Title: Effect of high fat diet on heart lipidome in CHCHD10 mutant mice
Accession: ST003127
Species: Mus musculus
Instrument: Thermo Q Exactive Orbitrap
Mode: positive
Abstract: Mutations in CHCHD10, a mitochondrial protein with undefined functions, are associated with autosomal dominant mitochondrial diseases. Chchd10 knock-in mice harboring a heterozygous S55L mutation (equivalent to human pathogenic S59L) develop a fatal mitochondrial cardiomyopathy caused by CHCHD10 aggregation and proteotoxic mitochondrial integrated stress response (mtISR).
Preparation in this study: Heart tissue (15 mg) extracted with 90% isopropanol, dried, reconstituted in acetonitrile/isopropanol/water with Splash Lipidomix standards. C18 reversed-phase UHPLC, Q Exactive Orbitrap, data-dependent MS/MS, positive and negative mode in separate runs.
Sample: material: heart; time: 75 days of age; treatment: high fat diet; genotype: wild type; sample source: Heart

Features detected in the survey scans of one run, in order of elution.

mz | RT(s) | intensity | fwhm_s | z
458.0171 | 119 | 7.8e5 | 6 | -
576.9769 | 119 | 7.8e5 | 6 | -
620.9408 | 119 | 7.0e5 | 5 | -
326.9479 | 119 | 6.9e5 | 7 | -
288.9920 | 119 | 6.8e5 | 6 | -
811.0326 | 119 | 6.2e5 | 5 | -
848.9882 | 119 | 5.4e5 | 8 | -
420.0610 | 119 | 5.2e5 | 6 | -
282.0482 | 119 | 5.1e5 | 8 | -
723.9741 | 119 | 5.0e5 | 6 | -
300.2774 | 119 | 4.9e5 | 14 | 2
701.9928 | 119 | 4.9e5 | 6 | -
686.0179 | 119 | 4.8e5 | 5 | -
773.0768 | 119 | 4.8e5 | 5 | -
273.0179 | 119 | 4.7e5 | 6 | -
404.0873 | 119 | 4.5e5 | 6 | -
636.0553 | 119 | 4.4e5 | 7 | -
652.8891 | 119 | 4.0e5 | 6 | -
264.1427 | 119 | 3.8e5 | 8 | -
761.9292 | 119 | 3.6e5 | 5 | -
827.0052 | 119 | 3.6e5 | 5 | -
479.1393 | 119 | 3.6e5 | 8 | -
870.9705 | 119 | 3.5e5 | 5 | -
582.9849 | 119 | 3.5e5 | 5 | -
605.0138 | 119 | 3.5e5 | 5 | -
306.1882 | 119 | 3.3e5 | 14 | -
545.0299 | 119 | 3.3e5 | 5 | -
783.9114 | 119 | 3.2e5 | 5 | -
638.9121 | 119 | 3.2e5 | 6 | -
457.0430 | 119 | 3.2e5 | 5 | -
507.1205 | 119 | 3.1e5 | 5 | -
422.1385 | 119 | 3.1e5 | 7 | -
886.9425 | 119 | 3.1e5 | 6 | -
426.0694 | 119 | 3.1e5 | 5 | -
833.0137 | 119 | 2.9e5 | 6 | -
908.9267 | 119 | 2.8e5 | 6 | -
344.9994 | 119 | 2.8e5 | 7 | -
692.0721 | 119 | 2.6e5 | 5 | -
295.0468 | 119 | 2.6e5 | 6 | -
426.1161 | 119 | 2.6e5 | 6 | -
745.9551 | 119 | 2.5e5 | 5 | -
567.0581 | 119 | 2.5e5 | 5 | -
813.0282 | 119 | 2.4e5 | 5 | -
529.1025 | 119 | 2.2e5 | 3 | -
578.9740 | 119 | 2.2e5 | 6 | -
474.0688 | 119 | 2.2e5 | 8 | -
501.0659 | 120 | 9.4e5 | 6 | -
269.0877 | 120 | 8.6e5 | 8 | 1
457.3015 | 120 | 7.5e5 | 8 | -
376.0506 | 120 | 6.0e5 | 6 | -
545.0757 | 120 | 5.1e5 | 5 | -
315.1422 | 120 | 5.0e5 | 5 | -
789.0510 | 120 | 4.0e5 | 5 | -
525.2850 | 120 | 3.5e5 | 7 | -
522.1199 | 120 | 2.7e5 | 5 | -
598.0991 | 120 | 2.4e5 | 7 | -
512.0248 | 120 | 2.4e5 | 7 | -
410.1422 | 120 | 2.1e5 | 7 | -
276.1801 | 121 | 2.3e6 | 9 | 1
400.1572 | 121 | 8.0e5 | 10 | 1
541.2614 | 121 | 5.8e5 | 6 | -
585.2877 | 121 | 4.0e5 | 6 | -
599.5477 | 121 | 3.5e5 | 10 | -
608.3844 | 121 | 3.4e5 | 8 | -
641.3125 | 121 | 2.8e5 | 5 | -
554.2545 | 121 | 2.8e5 | 8 | -
629.3139 | 121 | 2.3e5 | 6 | -
652.4104 | 121 | 2.1e5 | 7 | -
476.3063 | 123 | 9.8e5 | 7 | 1
453.2092 | 123 | 8.3e5 | 7 | 1
520.3323 | 123 | 8.0e5 | 7 | 1
497.2353 | 123 | 5.9e5 | 8 | 1
564.3584 | 123 | 4.8e5 | 8 | 1
269.1005 | 123 | 3.3e5 | 9 | -
409.1829 | 124 | 1.1e6 | 8 | 1
432.2803 | 124 | 1.0e6 | 8 | 1
388.2536 | 124 | 1.0e6 | 8 | 1
302.1958 | 124 | 6.6e5 | 8 | 1
258.1696 | 124 | 3.8e5 | 8 | -
365.1568 | 125 | 1.3e6 | 7 | 1
344.2275 | 125 | 8.7e5 | 8 | 1
321.1306 | 125 | 7.6e5 | 8 | 1
277.1045 | 125 | 6.2e5 | 7 | -
300.2014 | 125 | 4.3e5 | 7 | 1
283.1747 | 125 | 2.7e5 | 7 | -
371.2273 | 125 | 2.7e5 | 9 | -
327.2008 | 125 | 2.4e5 | 7 | -
260.1854 | 126 | 6.6e5 | 8 | 1
304.2115 | 127 | 3.2e6 | 8 | 1
298.0965 | 127 | 1.2e6 | 8 | 1
258.0736 | 127 | 8.4e5 | 7 | 1
361.1388 | 129 | 3.5e5 | 11 | 1
286.2009 | 132 | 5.7e5 | 10 | 1
602.3742 | 132 | 3.9e5 | 7 | 1
646.4001 | 132 | 2.5e5 | 8 | 1
310.2009 | 133 | 1.4e6 | 8 | 1
399.1442 | 133 | 8.2e5 | 55 | -
330.2271 | 133 | 5.3e5 | 8 | 1
558.3480 | 133 | 4.5e5 | 8 | 1
514.3219 | 133 | 4.2e5 | 7 | 1
533.3252 | 134 | 1.9e6 | 8 | 1
462.2667 | 134 | 1.2e6 | 8 | 1
480.2775 | 134 | 9.9e5 | 10 | 1
498.2880 | 134 | 8.7e5 | 8 | 1
516.2988 | 134 | 6.3e5 | 8 | 1
554.2545 | 134 | 3.0e5 | 8 | 1
470.2958 | 134 | 2.6e5 | 7 | 1
615.4032 | 138 | 3.4e5 | 8 | 1
288.2165 | 138 | 3.0e5 | 7 | 1
332.2428 | 140 | 2.7e6 | 10 | 1
358.2587 | 153 | 1.5e6 | 10 | 1
314.2324 | 154 | 4.2e5 | 13 | 1
282.1465 | 155 | 2.2e5 | 9 | 1
316.2482 | 161 | 2.9e5 | 10 | 1
384.2742 | 166 | 2.1e6 | 10 | 1
478.1974 | 169 | 2.4e5 | 15 | 1
442.3375 | 171 | 3.5e5 | 11 | 1
410.2899 | 175 | 2.4e5 | 11 | 1
388.3060 | 180 | 2.7e5 | 10 | 1
500.3795 | 185 | 4.6e5 | 12 | 1
583.2547 | 193 | 4.9e5 | 10 | 1
342.2634 | 195 | 1.4e6 | 8 | 1
368.2790 | 195 | 1.4e6 | 7 | -
434.3119 | 197 | 5.3e5 | 7 | -
751.5094 | 198 | 2.2e6 | 7 | 1
394.2685 | 198 | 1.9e6 | 8 | 1
414.2144 | 198 | 1.4e6 | 7 | -
505.4103 | 198 | 8.2e5 | 11 | -
419.3007 | 198 | 7.4e5 | 8 | -
398.2406 | 198 | 6.3e5 | 9 | -
291.1924 | 198 | 2.8e5 | 8 | -
369.2825 | 198 | 2.2e5 | 12 | -
327.0074 | 199 | 9.7e5 | 8 | -
329.0043 | 199 | 8.8e5 | 9 | -
558.4199 | 199 | 7.1e5 | 14 | -
773.4920 | 199 | 6.5e5 | 7 | -
302.1743 | 199 | 2.2e5 | 11 | -
435.3320 | 200 | 8.0e5 | 11 | -
852.6300 | 200 | 4.5e5 | 9 | -
356.2789 | 202 | 4.3e5 | 5 | -
491.3943 | 203 | 2.9e5 | 14 | -
360.2736 | 204 | 2.4e5 | 7 | -
349.0539 | 205 | 2.5e5 | 29 | -
456.3310 | 205 | 2.5e5 | 8 | -
453.1665 | 208 | 3.9e6 | 8 | 1
344.2789 | 208 | 2.9e6 | 10 | 1
502.3152 | 208 | 1.6e6 | 10 | 1
459.2480 | 208 | 1.1e6 | 10 | 1
437.1924 | 208 | 7.3e5 | 10 | 1
546.2797 | 208 | 6.0e5 | 8 | 1
397.2000 | 208 | 4.1e5 | 8 | 1
543.3053 | 208 | 2.7e5 | 11 | 1
516.3310 | 209 | 1.3e6 | 7 | 1
488.2996 | 209 | 9.6e5 | 10 | 1
570.3161 | 209 | 7.7e5 | 10 | 1
474.2841 | 209 | 7.0e5 | 8 | 1
281.1377 | 209 | 6.7e5 | 8 | 1
372.3187 | 209 | 6.6e5 | 77 | -
473.2637 | 209 | 5.3e5 | 11 | 1
613.1583 | 210 | 2.5e5 | 27 | -
583.2542 | 212 | 1.8e6 | 11 | 1
343.2949 | 214 | 5.4e5 | 9 | 1
302.2144 | 217 | 5.3e5 | 10 | 1
616.4624 | 218 | 5.9e5 | 12 | 1
438.3210 | 220 | 6.2e5 | 13 | 1
288.2529 | 221 | 1.0e6 | 10 | 1
432.3315 | 222 | 2.9e5 | 11 | 1
387.1926 | 226 | 1.7e6 | 9 | 1
432.2506 | 226 | 8.8e5 | 9 | 1
425.1483 | 226 | 4.2e5 | 9 | 1
409.1744 | 226 | 2.4e5 | 9 | 1
394.2955 | 236 | 1.2e6 | 7 | 1
674.5043 | 238 | 5.0e5 | 13 | 1
416.3370 | 241 | 4.2e5 | 7 | 1
536.1651 | 248 | 2.4e5 | 12 | -
458.3472 | 248 | 2.3e5 | 10 | 1
392.2540 | 249 | 1.2e6 | 9 | 1
493.3745 | 249 | 9.7e5 | 7 | 1
479.3592 | 249 | 2.5e5 | 9 | 1
396.3105 | 250 | 5.1e6 | 9 | 1
402.3211 | 255 | 2.4e5 | 14 | 1
583.2548 | 257 | 6.5e5 | 9 | 1
478.3213 | 259 | 2.1e6 | 9 | 1
732.5461 | 259 | 6.0e5 | 11 | 1
570.2824 | 259 | 2.9e5 | 9 | 1
541.2705 | 261 | 2.2e5 | 11 | 1
370.2949 | 263 | 2.8e6 | 12 | 1
484.3630 | 264 | 3.9e5 | 11 | 1
361.2735 | 268 | 3.4e5 | 9 | 1
621.3033 | 268 | 3.0e5 | 9 | 1
437.3738 | 270 | 2.9e5 | 9 | 1
428.3369 | 276 | 2.3e5 | 15 | 1
790.5882 | 280 | 4.4e5 | 14 | 1
591.2863 | 281 | 2.3e5 | 10 | 1
468.3685 | 284 | 5.5e5 | 9 | 1
518.3240 | 285 | 3.2e5 | 12 | 1
288.2531 | 286 | 2.0e6 | 9 | 1
310.2351 | 286 | 6.1e5 | 9 | 1
396.3106 | 287 | 4.5e6 | 10 | 1
567.2863 | 289 | 7.5e5 | 11 | 1
